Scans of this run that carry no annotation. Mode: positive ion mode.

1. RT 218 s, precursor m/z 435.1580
145.112	22
147.083	12
155.058	10
207.064	16
221.114	14
243.121	26
252.199	100
261.123	23
261.134	42
331.145	24

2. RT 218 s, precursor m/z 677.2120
191.187	65
370.138	41
403.019	36
419.227	56
453.665	39
474.132	39
544.204	52
544.233	44
573.741	100
667.821	39

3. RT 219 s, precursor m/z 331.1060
139.076	11
157.078	11
157.085	17
157.094	12
215.055	86
227.088	100
228.096	13
250.105	11
255.093	8
273.097	46

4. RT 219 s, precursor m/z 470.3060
100.113	90
114.091	30
208.089	21
213.196	21
216.066	21
322.246	25
340.261	35
358.276	46
453.346	100
454.330	43

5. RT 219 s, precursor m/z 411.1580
149.025	66
167.062	57
203.044	57
209.170	57
220.140	79
265.096	62
267.169	100
295.165	61
308.220	59
377.190	57

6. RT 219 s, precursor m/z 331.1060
97.973	7
157.084	11
215.052	51
215.062	14
215.127	12
227.090	100
227.100	26
228.090	7
250.112	8
273.097	22

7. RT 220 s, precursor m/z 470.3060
100.113	29
100.118	28
114.091	87
215.101	29
230.224	33
322.246	33
340.257	56
358.272	100
435.337	65
453.347	91

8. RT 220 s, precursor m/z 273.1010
111.084	65
116.004	68
146.093	91
160.089	63
172.116	90
177.047	54
191.078	86
192.108	100
201.100	58
228.134	56

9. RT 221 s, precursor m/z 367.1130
91.054	60
150.983	73
152.064	69
177.142	72
178.126	59
207.072	73
250.113	100
265.146	72
268.139	63
290.080	63

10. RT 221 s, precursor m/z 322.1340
149.025	26
149.041	9
167.083	16
167.093	20
193.063	13
193.074	9
211.075	70
229.085	100
229.098	20
230.090	12

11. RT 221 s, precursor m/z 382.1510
126.055	29
128.080	11
144.068	14
149.023	100
159.123	20
179.053	11
207.062	56
208.130	13
226.150	15
346.186	13

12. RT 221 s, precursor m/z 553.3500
97.035	38
168.108	34
245.107	29
277.005	45
343.199	56
351.251	36
410.112	46
419.921	31
535.363	100
537.307	38

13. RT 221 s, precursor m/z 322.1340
149.024	13
167.086	24
183.083	4
193.067	10
211.077	59
229.086	100
230.082	4
230.092	8
247.095	5
322.133	4

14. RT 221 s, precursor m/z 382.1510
108.086	19
121.028	44
126.058	18
148.048	20
149.021	100
149.030	44
207.054	32
207.067	73
208.137	32
364.175	28

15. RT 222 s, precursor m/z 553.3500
134.056	45
175.100	37
277.065	49
352.151	64
392.203	62
403.126	46
465.200	39
495.252	40
523.297	51
553.353	100

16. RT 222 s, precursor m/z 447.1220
179.033	61
215.051	100
215.064	25
255.084	28
273.095	76
343.094	12
343.111	11
371.102	10
389.104	35
390.108	10

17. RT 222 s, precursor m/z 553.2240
100.113	100
244.155	63
262.995	35
291.048	39
405.100	44
409.099	40
434.182	47
434.251	36
518.055	37
526.708	50

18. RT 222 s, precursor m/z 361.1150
107.075	65
133.109	75
135.086	61
141.116	54
173.081	89
234.116	54
245.104	100
262.150	94
275.105	63
301.168	53

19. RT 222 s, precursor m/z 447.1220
157.048	13
179.033	53
215.052	79
255.086	12
273.097	100
274.095	10
343.100	46
371.098	14
389.095	9
389.108	23

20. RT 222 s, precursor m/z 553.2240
100.111	100
218.080	58
243.101	57
279.048	51
305.057	59
315.151	64
360.229	51
392.171	72
413.208	83
536.212	70

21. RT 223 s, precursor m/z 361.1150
111.044	59
126.071	74
149.027	58
175.156	62
187.098	54
202.029	78
231.083	95
262.117	90
302.203	55
303.139	100

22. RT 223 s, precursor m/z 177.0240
77.040	20
79.052	18
79.058	12
91.053	10
103.055	100
103.062	24
104.058	17
107.051	17
131.046	43
131.053	65

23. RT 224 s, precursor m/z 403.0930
113.023	3
174.162	6
207.110	4
229.068	100
230.076	7
287.108	55
287.120	22
313.114	4
313.126	6
385.108	8

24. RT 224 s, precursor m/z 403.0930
174.152	3
207.076	3
229.046	2
229.069	100
230.078	5
244.121	2
287.109	49
288.113	3
300.227	3
385.106	3

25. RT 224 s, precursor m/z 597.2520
253.023	75
333.068	72
391.126	77
435.076	100
446.020	100
453.079	72
464.142	72
579.271	91
580.238	75
589.073	81

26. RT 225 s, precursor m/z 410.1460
112.117	64
134.129	71
226.149	98
227.114	92
259.127	63
312.092	49
348.141	51
353.101	59
392.171	100
393.183	50

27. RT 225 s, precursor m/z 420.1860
112.111	100
112.123	39
150.095	45
157.091	44
188.086	34
222.147	34
250.069	36
279.110	43
288.213	51
420.185	92

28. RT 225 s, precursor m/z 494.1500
120.087	55
166.062	100
206.030	43
208.154	53
245.120	44
418.217	59
423.166	58
433.246	53
477.221	49
494.157	46

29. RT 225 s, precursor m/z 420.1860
112.113	100
135.086	39
149.101	44
160.048	33
171.127	28
208.085	37
232.060	44
267.084	30
379.158	30
402.236	32

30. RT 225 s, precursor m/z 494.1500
120.080	57
124.119	64
126.063	56
166.053	52
203.163	51
340.230	48
361.087	52
374.123	100
380.263	53
436.227	55

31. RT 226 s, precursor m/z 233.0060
122.095	4
133.103	5
148.113	7
148.126	6
168.059	52
169.057	4
174.123	4
215.026	100
216.026	11
216.041	6

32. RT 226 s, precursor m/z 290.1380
77.040	16
160.043	13
174.132	23
191.082	16
208.110	16
218.118	100
230.155	24
233.084	18
242.088	13
272.171	15

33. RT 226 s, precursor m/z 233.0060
107.048	5
122.100	5
134.100	5
135.045	11
146.095	3
168.059	49
169.059	8
204.086	4
215.026	100
216.028	11

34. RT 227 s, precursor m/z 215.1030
123.121	59
127.051	54
128.053	67
134.059	80
142.075	47
154.065	72
154.074	49
170.062	100
172.078	52
198.053	42

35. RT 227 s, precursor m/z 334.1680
112.110	10
114.096	13
118.070	18
155.088	13
172.127	13
234.115	20
235.163	13
250.107	13
252.125	100
253.142	11

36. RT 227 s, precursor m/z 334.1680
105.078	25
133.106	16
149.025	18
162.060	18
205.097	16
205.114	41
234.112	30
240.114	30
252.126	100
305.088	20

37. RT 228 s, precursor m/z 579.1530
339.085	29
363.090	67
375.089	27
387.089	29
393.097	38
405.099	25
411.110	39
412.111	40
441.117	100
447.119	39

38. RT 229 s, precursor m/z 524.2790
246.080	79
301.030	59
339.109	65
341.740	54
355.085	48
380.276	72
396.157	59
465.247	62
508.219	49
524.282	100

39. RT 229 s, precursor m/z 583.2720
114.060	56
125.084	39
172.070	49
189.086	44
257.135	41
333.161	41
494.106	58
537.135	100
565.354	43
567.433	46

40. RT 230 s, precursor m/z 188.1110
103.063	26
115.052	46
115.058	56
127.052	28
127.060	44
130.060	36
143.052	34
145.094	29
160.112	100
174.121	22

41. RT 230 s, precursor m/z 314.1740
114.054	100
120.085	24
137.104	52
154.122	26
155.128	29
196.022	27
213.169	35
232.100	23
233.105	32
256.070	25

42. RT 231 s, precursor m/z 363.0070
74.064	11
84.083	9
96.086	10
124.111	9
149.023	27
215.046	23
215.056	100
247.062	10
263.146	10
282.169	22

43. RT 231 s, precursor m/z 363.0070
148.110	11
149.019	15
149.029	10
215.054	100
218.099	10
228.142	12
247.062	20
264.155	9
282.171	27
345.262	9

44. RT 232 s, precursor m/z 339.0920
100.074	16
100.113	18
102.057	50
146.079	25
149.025	42
149.034	18
156.064	36
177.091	18
222.113	100
222.126	16

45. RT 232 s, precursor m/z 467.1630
259.099	63
306.200	80
352.283	77
367.142	63
385.103	80
390.216	71
409.181	100
410.146	71
424.228	64
450.297	63

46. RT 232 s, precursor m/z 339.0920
102.059	28
146.084	13
149.023	13
149.030	8
152.034	10
156.063	12
194.127	9
222.115	100
240.122	15
292.088	9

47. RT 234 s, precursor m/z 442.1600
157.050	39
163.049	26
181.052	29
191.109	30
209.119	86
283.153	92
301.160	41
307.192	26
363.122	100
385.210	31

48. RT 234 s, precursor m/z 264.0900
81.070	40
93.990	39
98.096	38
121.028	17
149.025	100
160.039	23
160.046	16
165.103	16
166.071	18
190.093	13

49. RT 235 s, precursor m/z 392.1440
126.058	59
144.071	53
149.024	100
167.067	45
221.047	47
226.035	72
231.044	53
330.178	46
375.138	51
376.198	48

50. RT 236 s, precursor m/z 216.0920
70.029	17
71.017	5
83.085	14
95.044	8
98.024	100
115.059	5
116.032	8
116.043	6
145.096	5
160.112	11

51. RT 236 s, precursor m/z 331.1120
153.089	100
153.100	18
165.087	94
190.127	19
199.094	37
211.092	67
211.104	40
215.054	59
227.092	33
250.123	29

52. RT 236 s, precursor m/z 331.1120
151.119	15
153.087	83
165.087	100
185.115	17
199.093	13
211.093	65
214.087	19
215.052	18
227.097	32
291.131	14

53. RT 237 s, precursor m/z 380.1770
149.024	12
167.087	13
211.075	100
211.091	13
212.085	25
228.099	22
229.086	86
230.090	16
287.128	34
380.182	15

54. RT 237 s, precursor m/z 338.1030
114.068	100
119.096	10
149.024	18
208.140	10
229.159	10
263.079	16
274.131	13
274.196	15
284.200	13
302.187	11

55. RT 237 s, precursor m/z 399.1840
112.109	61
147.080	55
174.152	62
177.058	80
206.125	53
238.147	61
241.029	73
242.098	100
301.124	67
381.188	76

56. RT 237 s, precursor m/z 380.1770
149.025	11
167.086	11
193.067	18
211.072	70
211.082	45
228.103	11
229.087	100
230.091	12
287.131	62
288.132	13

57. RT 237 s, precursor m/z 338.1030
81.076	8
114.066	100
114.074	50
149.021	16
207.068	16
257.122	11
277.161	7
292.124	10
297.206	8
321.185	9

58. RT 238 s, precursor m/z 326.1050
83.089	13
158.119	12
198.055	8
200.076	41
226.052	33
234.124	14
244.062	100
251.114	13
308.097	9
309.165	10

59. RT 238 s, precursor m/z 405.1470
149.023	69
187.120	62
217.108	63
243.147	63
244.036	56
275.105	66
303.144	69
347.162	100
352.062	55
388.229	62

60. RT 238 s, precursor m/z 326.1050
120.088	25
152.108	22
200.071	34
219.045	15
222.106	18
226.050	79
237.092	20
244.054	55
244.067	100
244.108	15

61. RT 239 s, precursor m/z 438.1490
141.060	14
149.023	42
149.032	20
150.024	16
207.062	100
207.075	20
208.071	15
230.166	24
262.047	17
265.102	35

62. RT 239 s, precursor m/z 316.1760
116.106	38
153.098	34
173.124	31
186.101	38
196.116	100
214.125	50
236.183	31
239.140	42
298.115	30
302.040	58

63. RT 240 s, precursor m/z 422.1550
112.152	16
149.023	85
149.033	35
167.034	30
195.109	16
207.062	100
207.072	31
266.195	19
323.194	19
376.220	15

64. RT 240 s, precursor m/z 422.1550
114.073	17
149.022	48
149.033	37
163.078	20
167.034	30
202.082	16
207.067	100
207.091	17
376.225	19
405.190	37

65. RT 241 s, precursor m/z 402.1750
96.080	47
98.099	42
114.098	11
153.134	11
186.060	34
205.126	16
226.155	11
232.060	100
269.113	12
303.178	13

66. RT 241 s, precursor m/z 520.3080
151.076	11
184.122	11
259.031	14
333.199	14
344.128	17
358.259	100
359.269	21
421.217	13
446.207	12
456.019	11

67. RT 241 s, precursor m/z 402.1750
81.078	21
96.083	23
98.099	22
123.084	23
153.139	84
186.051	20
232.059	100
233.063	21
345.142	26
384.231	21

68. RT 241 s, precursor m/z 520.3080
121.101	17
131.983	16
133.104	26
170.094	19
358.258	100
450.677	18
462.147	17
467.264	28
474.199	18
503.287	26

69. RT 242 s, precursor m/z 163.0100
77.037	44
77.044	51
79.055	18
91.053	31
91.059	20
92.027	100
107.073	14
118.069	22
133.023	20
149.051	12

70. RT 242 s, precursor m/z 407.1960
114.101	65
131.084	55
146.082	61
149.022	80
162.142	53
179.056	74
203.080	66
203.117	100
215.097	91
394.244	99

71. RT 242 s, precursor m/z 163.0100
77.041	100
91.052	11
92.032	40
105.034	22
105.077	14
118.871	10
133.026	14
133.032	28
134.030	13
135.048	19

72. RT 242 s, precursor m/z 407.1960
149.022	100
178.132	18
188.115	33
206.005	19
234.082	19
249.167	19
255.144	18
291.082	29
292.152	21
407.191	26

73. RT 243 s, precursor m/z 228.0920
81.074	6
83.089	9
84.037	7
84.043	9
100.041	7
100.964	6
128.035	100
146.044	11
153.074	6
172.092	6

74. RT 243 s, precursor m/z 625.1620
317.066	100
318.071	16
432.196	8
437.197	4
479.115	34
479.132	17
521.129	4
568.327	4
589.269	5
594.240	6

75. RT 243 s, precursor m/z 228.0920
62.015	16
83.088	13
91.060	15
100.042	24
110.024	18
128.034	100
128.061	25
129.067	12
146.045	25
153.078	12

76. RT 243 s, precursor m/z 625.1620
136.076	6
298.175	7
314.112	9
317.067	100
479.121	25
509.270	9
528.541	7
543.167	7
588.175	8
608.272	10

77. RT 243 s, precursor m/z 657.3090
260.112	48
323.146	49
374.223	45
385.119	81
410.201	43
428.199	100
456.078	44
473.125	55
628.700	69
639.319	56

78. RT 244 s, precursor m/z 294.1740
108.084	23
110.100	31
124.109	17
124.117	33
136.080	20
148.113	29
166.117	28
166.125	100
167.123	18
212.130	34

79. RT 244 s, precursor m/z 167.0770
67.941	9
77.039	17
79.062	15
84.960	100
91.057	45
109.064	11
115.053	11
127.056	86
139.068	10
167.074	34

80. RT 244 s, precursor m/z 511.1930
154.063	63
185.134	61
207.063	84
341.077	77
353.106	100
367.133	56
368.301	51
426.151	52
466.164	59
494.234	56

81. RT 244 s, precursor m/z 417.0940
101.121	54
147.044	46
149.117	76
174.149	100
206.063	50
252.206	51
254.138	54
279.136	49
298.148	53
359.088	48

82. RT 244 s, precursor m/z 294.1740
108.079	17
112.082	23
112.117	18
124.114	41
146.103	19
148.114	46
154.092	28
166.115	21
166.127	100
277.203	17

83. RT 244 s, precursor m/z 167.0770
77.043	16
79.052	13
84.959	100
91.050	11
107.086	11
109.068	7
126.051	15
127.052	28
127.060	27
138.075	6

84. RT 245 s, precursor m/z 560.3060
89.059	41
111.043	20
133.086	100
155.071	54
173.085	17
177.113	20
199.067	16
261.142	17
305.164	14
543.299	16

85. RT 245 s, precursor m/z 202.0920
131.075	6
145.088	11
145.096	6
146.092	11
159.072	12
173.082	8
174.091	100
174.101	18
175.097	11
202.089	6

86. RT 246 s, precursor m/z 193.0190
65.037	8
105.072	6
107.053	8
111.089	6
120.079	8
121.025	28
121.031	46
122.035	6
135.039	15
149.025	100

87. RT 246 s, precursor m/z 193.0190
65.038	26
105.069	15
107.050	26
108.083	12
121.028	91
122.030	12
135.041	13
149.025	100
152.058	24
152.072	12

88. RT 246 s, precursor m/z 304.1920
145.101	27
146.095	100
146.106	35
162.128	45
202.124	23
204.141	34
222.146	93
223.147	23
260.141	41
264.121	49

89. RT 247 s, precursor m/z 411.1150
83.048	29
112.110	36
149.021	100
207.062	67
280.084	27
288.974	37
299.230	29
302.807	30
393.060	29
395.294	33

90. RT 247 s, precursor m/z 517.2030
86.097	4
174.153	4
203.078	5
291.099	5
347.084	4
347.103	15
349.110	100
350.119	8
442.143	3
476.157	3

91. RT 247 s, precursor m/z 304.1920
99.059	12
107.071	10
135.111	10
146.094	30
146.103	21
160.111	16
162.128	22
204.135	10
222.150	100
244.140	11

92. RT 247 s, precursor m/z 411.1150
112.120	34
149.028	100
206.128	29
207.064	62
207.074	37
248.136	44
330.133	38
376.182	17
394.168	20
406.169	24

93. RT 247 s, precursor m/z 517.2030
142.098	4
347.093	6
347.107	7
348.106	6
349.111	100
350.123	12
403.230	2
406.224	3
419.185	3
457.186	2

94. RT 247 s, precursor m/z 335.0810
140.001	12
147.011	12
149.026	100
191.193	14
192.155	10
207.065	21
215.054	57
236.042	14
305.171	10
318.211	15

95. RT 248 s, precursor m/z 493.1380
118.065	100
120.085	36
149.022	36
164.075	83
165.055	81
182.083	38
184.039	35
248.067	36
312.092	35
380.253	72

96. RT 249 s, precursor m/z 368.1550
100.115	24
110.064	16
119.092	12
136.114	15
170.131	18
180.081	16
251.058	12
268.100	29
286.103	100
286.119	53

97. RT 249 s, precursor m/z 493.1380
112.122	32
118.066	68
120.084	80
129.017	29
149.027	38
182.079	35
250.076	28
335.135	30
380.247	100
380.261	51

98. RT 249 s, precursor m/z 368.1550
100.118	6
112.111	5
112.125	6
147.115	6
189.043	6
250.155	6
268.095	13
286.110	100
287.060	8
287.117	9

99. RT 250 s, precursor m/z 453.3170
105.073	15
114.088	16
151.064	17
225.163	25
322.249	100
323.175	21
340.259	22
435.328	64
435.347	19
436.333	36

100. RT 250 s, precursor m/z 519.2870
89.058	20
132.084	11
133.086	100
177.111	16
250.165	10
261.997	10
342.211	17
357.116	9
503.331	14
519.285	13

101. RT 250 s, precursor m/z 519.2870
89.059	86
89.066	20
133.084	100
133.091	43
177.109	49
242.140	14
420.191	24
421.211	22
459.286	32
467.263	15

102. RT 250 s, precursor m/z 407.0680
155.089	15
201.038	39
208.047	15
233.030	16
233.046	43
291.084	100
326.097	13
336.241	25
347.137	16
389.217	19

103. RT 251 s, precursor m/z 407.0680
117.075	18
130.065	14
149.026	30
201.029	13
201.041	12
215.052	14
233.039	20
291.087	100
292.088	25
349.056	14

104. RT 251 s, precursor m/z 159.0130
77.039	100
91.052	18
103.055	57
103.061	16
104.060	19
105.033	38
115.059	15
128.062	10
131.052	10
145.089	14

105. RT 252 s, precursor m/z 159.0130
77.039	100
91.052	24
103.055	24
105.035	62
106.072	17
115.056	15
116.063	15
118.065	13
129.071	23
131.046	13

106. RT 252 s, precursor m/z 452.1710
140.109	67
195.094	68
251.043	67
260.069	77
262.098	100
281.107	75
283.127	88
298.058	71
305.084	81
434.222	67

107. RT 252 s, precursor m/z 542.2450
111.088	89
129.118	68
212.055	61
221.100	78
231.056	72
244.165	65
299.164	93
308.029	61
424.153	75
474.162	100

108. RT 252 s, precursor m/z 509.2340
116.112	48
138.096	94
151.038	48
229.137	62
283.114	54
300.076	57
307.101	48
367.674	49
403.308	100
439.241	61

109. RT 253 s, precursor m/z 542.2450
112.118	86
207.071	98
210.145	86
265.198	94
290.121	96
313.181	92
352.139	94
384.124	98
426.250	100
429.134	98

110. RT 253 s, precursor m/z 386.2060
87.048	88
120.080	84
123.085	97
150.064	72
165.104	95
187.969	78
191.073	67
205.025	77
251.719	100
286.139	83

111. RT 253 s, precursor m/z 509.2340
87.107	40
138.093	77
138.101	89
207.065	49
209.078	100
225.151	46
366.125	49
451.316	49
488.770	47
491.256	78

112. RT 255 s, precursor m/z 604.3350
89.058	26
89.063	37
131.068	33
133.086	100
155.073	29
177.118	44
217.107	33
261.133	27
305.158	25
587.329	51

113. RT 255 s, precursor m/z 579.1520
271.060	100
272.061	8
272.074	6
433.101	6
433.118	9

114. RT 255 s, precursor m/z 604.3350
89.064	40
89.069	33
99.045	24
117.097	19
133.084	100
155.071	41
177.126	25
305.163	25
587.319	47
587.340	46

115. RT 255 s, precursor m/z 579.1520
207.066	2
271.062	100
272.065	10
433.114	12
433.136	2
434.107	3
434.122	3

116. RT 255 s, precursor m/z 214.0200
79.989	55
93.986	100
93.993	93
111.055	18
121.027	21
127.053	23
141.073	69
149.025	85
168.085	20
170.099	19

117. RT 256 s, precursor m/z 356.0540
114.093	13
149.027	100
160.988	19
204.982	86
205.986	16
207.065	20
241.088	14
256.140	15
309.161	12
352.994	22

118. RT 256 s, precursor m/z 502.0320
104.026	9
149.026	28
251.992	20
269.997	17
279.990	15
313.984	7
341.982	18
357.027	14
385.972	100
386.971	21

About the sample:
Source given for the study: cover crops
Preparation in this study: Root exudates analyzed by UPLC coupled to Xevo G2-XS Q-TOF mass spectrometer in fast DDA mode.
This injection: material: root exudate
Title: CoverCrop RootExudates LCMS/MS DDA
